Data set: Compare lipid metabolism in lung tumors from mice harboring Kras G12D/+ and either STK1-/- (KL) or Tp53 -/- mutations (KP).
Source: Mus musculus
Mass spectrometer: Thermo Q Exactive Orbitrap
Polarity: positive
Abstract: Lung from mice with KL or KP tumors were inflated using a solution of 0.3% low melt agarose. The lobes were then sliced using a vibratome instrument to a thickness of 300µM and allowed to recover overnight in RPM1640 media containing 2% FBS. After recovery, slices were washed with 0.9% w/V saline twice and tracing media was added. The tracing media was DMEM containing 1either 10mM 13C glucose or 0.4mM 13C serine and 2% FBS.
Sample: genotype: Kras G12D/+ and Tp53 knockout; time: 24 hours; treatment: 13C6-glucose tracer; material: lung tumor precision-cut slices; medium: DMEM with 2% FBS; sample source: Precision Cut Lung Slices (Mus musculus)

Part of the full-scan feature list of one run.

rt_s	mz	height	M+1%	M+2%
627	948.802	1.1e6	-	-
627	788.543	8.1e5	-	-
627	723.527	2.6e6	-	-
627	934.639	1.3e6	53	19
627	734.498	7.0e5	-	-
628	540.503	4.8e6	34	7
628	621.375	2.4e6	35	-
628	776.579	2.0e6	-	-
628	729.543	1.4e6	42	14
628	810.527	7.6e5	-	-
628	621.487	7.0e5	54	-
628	632.464	3.2e6	37	10
628	673.527	1.8e6	44	18
629	600.497	1.6e6	33	-
629	819.499	1.5e6	46	18
629	635.474	1.3e6	38	-
629	597.487	6.2e6	39	10
629	762.527	5.7e6	43	-
629	874.543	3.3e6	48	-
629	576.497	2.8e6	34	9
629	745.501	2.8e6	54	11
629	857.516	2.5e6	55	-
629	767.482	1.5e6	49	-
629	801.573	1.0e6	45	-
629	879.499	9.3e5	44	-
629	951.569	8.3e5	-	-
629	948.559	8.2e5	58	-
629	797.541	7.9e5	39	-
630	798.564	2.1e6	47	-
630	649.407	1.2e6	40	-
630	851.521	9.7e5	45	-
630	751.521	8.5e5	32	-
630	642.530	6.9e5	42	-
630	794.531	6.3e5	-	-
630	768.547	1.3e6	39	-
631	650.513	2.5e6	48	11
631	910.542	1.6e6	48	15
632	927.569	3.0e6	57	-
632	924.559	1.4e6	50	25
632	907.534	6.6e5	-	-
633	908.522	7.9e5	48	-
633	678.506	5.2e6	-	-
633	903.569	4.8e6	50	15
633	879.569	3.9e6	39	14
633	862.542	3.2e6	49	15
633	886.542	3.0e6	49	11
633	900.559	2.8e6	-	-
633	884.543	1.7e6	58	-
633	883.533	1.6e6	-	-
633	902.563	6.6e5	-	-
633	881.515	6.3e5	38	-
633	695.502	6.3e5	48	39
634	876.559	2.7e6	43	18
634	859.532	2.0e6	-	-
634	717.467	1.5e6	38	-
634	526.482	7.2e6	32	9
634	712.512	3.8e6	40	8
634	695.485	2.5e6	42	10
634	718.531	1.7e6	35	-
634	701.506	1.2e6	-	-
634	673.589	6.7e5	47	-
635	860.542	2.9e6	49	-
635	623.385	1.4e6	41	-
635	781.532	1.2e6	-	-
635	843.516	1.1e6	49	-
635	664.602	1.0e6	-	-
635	756.516	8.3e5	-	-
635	792.547	6.8e5	-	-
635	816.574	6.6e5	-	-
635	680.521	4.0e6	37	9
635	671.503	1.6e6	51	14
635	769.500	7.5e5	47	-
636	814.543	5.9e6	42	10
636	621.376	2.8e6	35	-
636	725.512	9.0e5	36	-
636	655.381	8.4e5	42	-
636	566.454	7.0e5	-	-
636	723.527	4.0e6	40	8
636	777.505	2.8e6	-	-
636	786.527	1.5e6	49	-
636	763.511	1.2e6	-	-
636	831.499	6.8e5	44	-
637	778.522	6.4e6	-	-
637	836.543	2.9e6	61	-
637	647.503	2.4e6	45	11
637	826.543	2.4e6	45	13
637	795.517	2.4e6	54	14
637	759.495	1.3e6	49	20
637	750.546	1.3e6	-	-
637	817.498	1.0e6	52	-
637	719.569	8.0e5	40	-
637	561.487	6.8e5	35	-
637	738.574	2.7e6	38	-
637	842.563	9.0e5	45	-
638	809.517	2.5e6	52	13
638	819.516	8.7e5	60	-
638	801.536	8.2e5	40	-
638	812.543	4.1e6	51	-
638	703.500	4.0e6	36	12
638	711.495	1.0e6	43	-
638	729.504	6.7e5	64	-
639	700.490	4.0e6	37	-
639	818.563	1.8e6	47	-
639	747.516	1.1e6	36	-
639	780.553	1.0e6	51	-
639	762.506	7.6e5	-	-
639	794.563	3.5e6	42	10
639	779.525	3.0e6	26	-
639	846.744	2.9e6	-	-
639	793.498	2.4e6	43	-
639	932.594	8.2e5	61	-
640	777.535	1.6e6	31	-
640	876.520	1.0e6	44	-
640	679.500	7.3e6	35	12
640	880.553	1.1e6	59	-
641	884.594	1.6e6	-	-
641	608.464	2.7e6	33	8
641	743.482	2.7e6	40	-
641	908.594	2.2e6	42	-
641	669.636	1.5e6	-	-
641	749.503	7.6e5	-	-
642	1430.835	1.3e6	81	44
642	952.574	8.2e5	-	-
642	850.250	6.4e5	75	-
643	968.769	6.6e6	-	-
643	744.547	4.2e6	36	6
643	875.788	4.0e6	33	-
643	727.521	2.6e6	46	-
643	838.559	2.0e6	59	33
643	750.506	1.3e6	36	-
643	724.511	9.8e5	-	-
643	665.606	6.6e5	-	-
643	766.521	4.8e6	48	-
643	905.513	2.8e6	49	15
643	664.490	1.7e6	45	16
643	741.537	1.6e6	46	33
643	667.500	1.5e6	40	17
643	785.510	1.3e6	62	-
643	782.568	1.3e6	47	-
643	822.563	1.2e6	60	-
643	770.532	1.2e6	33	-
643	1604.024	7.7e5	98	70
643	852.765	7.6e5	-	-
643	908.523	7.3e5	42	-
643	1441.994	7.0e5	70	33
643	773.542	6.3e5	-	-
644	803.521	3.2e6	33	-
644	753.516	2.8e6	37	-
644	970.777	2.3e6	-	-
644	821.531	1.7e6	49	-
644	1766.057	8.4e5	109	59
644	587.503	7.1e5	-	-
644	715.921	6.8e5	76	-
644	749.542	6.0e6	40	10
644	802.595	1.0e6	-	-
644	771.552	9.0e5	-	-
644	569.218	8.4e5	-	-
644	753.573	7.8e5	49	-
644	858.782	7.1e5	-	-
645	807.547	2.0e6	38	-
645	750.563	1.3e6	48	-
645	735.525	8.8e5	-	-
645	777.574	2.3e6	44	-
645	634.480	1.4e6	43	-
645	1742.056	1.4e6	107	71
645	555.292	1.2e6	32	-
645	868.562	8.5e5	33	-
645	734.532	6.4e5	-	-
646	972.782	6.3e6	36	-
646	668.633	3.1e6	-	-
646	849.754	2.5e6	48	35
646	1718.057	2.4e6	108	64
646	856.775	2.4e6	69	-
646	1694.057	2.2e6	115	57
646	755.521	1.7e6	-	-
646	921.773	1.6e6	-	-
646	709.529	1.4e6	40	64
646	776.564	1.1e6	-	-
646	713.543	9.0e5	44	63
646	858.517	8.8e5	-	-
646	853.768	8.5e5	-	-
646	1735.084	7.6e5	82	66
646	764.521	6.6e5	-	-
646	997.795	6.4e5	-	-
646	969.772	4.6e6	-	-
646	773.615	2.1e6	50	-
646	790.559	9.3e5	-	-
646	688.490	7.1e5	46	-
646	861.587	6.5e5	-	-
647	804.538	3.4e6	45	11
647	737.510	1.7e6	-	-
647	704.510	1.6e6	-	-
647	1670.058	1.3e6	75	-
647	1711.085	9.3e5	67	30
647	905.621	8.9e5	57	-
647	885.591	8.8e5	49	-
647	758.568	8.7e5	-	-
647	893.674	8.5e5	66	-
647	934.610	6.7e5	-	-
647	881.514	2.8e6	50	-
647	857.514	2.1e6	-	-
647	1184.770	2.0e6	63	31
647	665.432	1.0e6	-	-
647	881.777	9.8e5	-	-
647	767.595	8.8e5	53	-
647	740.521	7.1e5	-	-
647	735.574	6.9e5	-	-
648	931.793	3.3e6	-	-
648	647.422	2.7e6	51	-
648	657.234	1.7e6	27	-
648	797.732	1.5e6	55	-
648	854.772	9.0e5	-	-
648	1244.754	8.8e5	55	-
648	959.523	8.6e5	105	-
648	794.532	7.5e5	-	-
648	666.434	7.3e5	-	-
648	903.820	6.8e5	-	-
648	512.467	5.7e6	36	13
648	609.523	6.6e5	-	-
649	537.487	1.9e6	33	-
649	880.774	1.3e6	-	-
649	784.584	9.2e5	55	-
649	855.775	8.4e5	-	-
649	540.497	7.6e5	-	-
649	815.551	2.9e6	45	31
649	712.644	2.1e6	49	-
649	734.496	1.8e6	44	-
649	924.782	1.1e6	-	-
649	728.511	7.6e5	-	-
650	801.536	4.3e6	39	-
650	652.528	2.1e6	42	-
650	798.525	1.3e6	30	-
650	912.558	1.2e6	47	-
650	1606.042	8.1e5	95	-
650	817.498	7.9e5	-	-
650	800.579	3.2e6	-	-
650	909.548	1.7e6	54	-
650	1542.026	1.4e6	74	50
650	828.563	1.4e6	-	-
650	824.542	7.1e5	-	-
651	926.574	2.9e6	58	26
651	809.542	2.0e6	-	-
651	929.584	1.7e6	68	-
651	845.590	1.2e6	55	-
651	539.486	8.0e5	-	-
651	803.588	7.7e5	51	-
651	777.537	5.1e6	45	-
651	1494.026	4.1e6	82	35
651	774.526	3.8e6	37	-
651	769.498	2.9e6	42	-
651	1500.046	2.4e6	101	47
651	706.537	2.0e6	-	-
651	1632.056	1.1e6	-	-
651	792.517	9.7e5	56	-
651	1634.061	9.4e5	84	101
651	1548.046	9.3e5	103	-
651	1551.048	8.9e5	-	-
651	586.539	7.6e5	-	-
651	1512.056	7.0e5	-	-
652	791.552	7.0e6	45	-
652	1518.026	1.9e6	90	43
652	1524.046	1.5e6	66	42
652	752.535	1.1e6	-	-
652	905.825	7.7e5	-	-
652	1527.048	2.6e6	80	50
652	750.564	2.1e6	-	-
652	810.546	9.5e5	43	-
652	584.488	9.4e5	39	-
652	1611.066	9.0e5	80	-
652	826.594	8.6e5	71	-
652	887.604	8.1e5	-	-
652	566.477	7.5e5	-	-
652	650.438	6.7e5	-	-
652	582.526	6.4e5	-	-
653	1244.784	2.3e6	-	-
653	882.568	1.4e6	69	-
653	1633.059	1.1e6	-	-
653	1533.067	9.2e5	69	-
653	775.517	8.5e5	-	-
653	1638.074	7.5e5	-	-
653	1511.053	7.3e5	-	-
654	785.542	4.4e6	43	-
654	768.517	2.8e6	36	-
654	916.599	2.5e6	46	-
654	538.482	2.5e6	-	-
654	862.624	2.4e6	41	21
654	611.474	1.7e6	32	25
654	1243.751	1.3e6	-	-
654	801.583	1.3e6	-	-
654	911.604	9.6e5	49	-
654	894.579	9.2e5	-	-
654	870.577	7.3e5	-	-
654	1552.050	7.0e5	57	79
654	524.350	6.3e5	-	-
654	1209.745	1.2e6	71	-
654	974.795	1.1e6	26	-
654	844.614	1.0e6	-	-
654	793.498	9.4e5	66	-
654	907.530	9.3e5	48	-
655	808.511	7.0e6	47	19
655	744.516	1.9e6	50	-
655	799.558	1.6e6	-	-
655	849.574	1.1e6	55	-
655	794.722	8.1e5	-	-
655	874.785	6.7e6	-	-
655	930.790	4.5e6	-	-
655	761.543	2.7e6	39	-
655	923.779	2.7e6	-	-
655	566.417	1.9e6	34	-
655	811.521	1.9e6	36	-
655	1245.787	1.4e6	-	-
655	732.553	1.2e6	38	-
655	885.809	1.1e6	-	-
655	758.531	9.2e5	-	-
655	792.537	7.7e5	-	-
656	796.548	3.4e6	53	-
656	1024.677	1.2e6	62	-
656	800.521	9.2e5	-	-
656	842.590	7.3e5	-	-
656	676.586	7.0e5	-	-
656	892.600	6.7e6	44	-
656	704.523	2.2e6	-	-
656	871.757	2.1e6	31	-
656	844.579	1.7e6	-	-
656	1249.738	1.6e6	77	33
656	787.521	1.1e6	-	-
656	800.561	7.2e5	-	-
657	726.506	6.7e6	44	-
657	649.518	4.7e6	48	11
657	838.558	4.5e6	51	-
657	776.522	2.0e6	40	-
657	821.532	1.8e6	42	-
657	566.513	7.2e5	-	-
657	634.480	3.7e6	44	11
657	563.503	2.3e6	42	-
657	637.490	1.1e6	-	-
657	714.505	1.0e6	38	-
657	868.599	7.9e5	42	-
658	612.592	3.8e6	40	11
658	779.532	3.3e6	-	-
658	870.754	3.0e6	-	-
658	757.574	2.9e6	39	-
658	824.579	1.7e6	-	-
658	800.542	1.2e6	33	-
658	713.510	1.0e6	-	-
658	753.564	7.8e5	-	-
658	785.599	7.5e5	60	-
658	820.578	5.6e6	49	13
658	797.531	3.7e6	53	13
658	803.552	2.7e6	51	-
658	817.569	1.8e6	42	-
658	776.542	1.1e6	-	-
659	779.552	4.8e6	-	-
659	793.568	2.5e6	-	-
659	801.574	2.2e6	-	-
659	705.552	1.3e6	38	67
659	894.612	9.2e5	48	-
659	795.576	6.8e5	-	-
659	1040.673	6.5e5	-	-
659	676.527	6.3e5	-	-
660	752.561	3.0e6	-	-
660	811.557	1.5e6	45	-
660	637.518	1.5e6	46	-
660	787.557	1.1e6	42	-
660	693.516	9.8e5	-	-
660	754.527	7.1e5	-	-
660	931.600	1.7e6	-	-
660	794.532	8.3e5	65	-
660	897.547	7.7e5	-	-
661	729.525	3.6e6	25	-
661	928.590	2.5e6	52	-
661	914.573	2.4e6	62	19
661	1461.046	1.7e6	67	40
661	690.505	1.6e6	46	-
661	834.526	1.4e6	-	-
661	1560.068	1.1e6	119	-
661	699.576	9.5e5	-	-
661	886.610	9.1e5	-	-
661	701.582	6.5e5	-	-
661	686.532	7.0e6	-	-
661	802.519	3.6e6	53	-
661	1458.036	3.0e6	79	33
661	654.544	2.0e6	47	26
661	616.528	1.9e6	37	-
661	1356.005	1.4e6	107	43
661	849.548	1.2e6	60	-
661	703.496	8.3e5	-	-
662	890.574	6.7e6	43	15
662	691.549	6.6e6	41	61
662	589.518	3.7e6	41	10
662	873.548	3.7e6	53	17
662	700.487	3.6e6	32	-
662	753.525	3.4e6	-	-
662	775.558	2.2e6	46	-
662	695.563	2.2e6	59	55
662	886.578	1.8e6	47	-
662	866.574	1.7e6	48	-
662	911.563	1.4e6	49	-
662	932.603	1.3e6	46	-
662	837.641	1.3e6	65	-
